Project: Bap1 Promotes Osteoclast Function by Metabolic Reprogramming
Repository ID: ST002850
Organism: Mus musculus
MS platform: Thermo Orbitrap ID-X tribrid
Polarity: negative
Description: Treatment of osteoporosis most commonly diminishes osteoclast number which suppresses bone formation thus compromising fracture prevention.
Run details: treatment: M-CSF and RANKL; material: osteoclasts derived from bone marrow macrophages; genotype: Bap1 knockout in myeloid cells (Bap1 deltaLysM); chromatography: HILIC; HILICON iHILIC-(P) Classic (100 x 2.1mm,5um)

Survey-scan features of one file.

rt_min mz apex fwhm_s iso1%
0.18 130.087 1.7e4 13 -
0.18 82.954 1.5e4 8 -
0.18 137.024 1.3e4 6 -
0.18 93.035 1.2e4 8 -
0.18 85.004 1.2e4 13 -
0.18 75.009 1.2e4 11 -
0.18 125.900 9.8e3 13 -
0.18 135.045 8.6e3 40 -
0.18 103.015 7.3e3 11 -
0.18 270.813 6.6e3 10 -
0.18 125.899 5.9e3 11 -
0.18 100.040 5.5e3 38 -
0.18 103.004 5.3e3 6 -
0.18 84.951 5.2e3 10 -
0.18 102.056 4.8e3 6 -
0.18 165.019 4.1e3 8 -
0.18 164.072 3.7e3 38 -
0.18 108.057 3.3e3 6 -
0.18 127.897 3.2e3 17 -
0.18 108.045 3.2e3 36 -
0.18 107.050 2.8e3 34 -
0.18 115.004 2.5e3 6 -
0.18 151.040 2.4e3 21 -
0.18 240.871 1.9e3 10 -
0.18 144.057 1.9e3 38 -
0.18 112.015 1.8e3 10 -
0.18 138.056 1.7e3 36 -
0.18 155.108 1.7e3 19 -
0.18 172.063 1.7e3 36 -
0.18 143.916 1.5e3 17 -
0.18 128.072 1.4e3 36 -
0.18 169.051 1.4e3 10 -
0.18 163.051 1.4e3 19 -
0.22 76.970 3.3e4 8 -
0.22 132.929 3.2e4 15 -
0.22 80.965 2.0e4 15 -
0.22 93.001 1.7e4 17 -
0.22 154.947 1.7e4 8 -
0.22 87.009 1.4e4 8 -
0.22 99.926 1.1e4 8 -
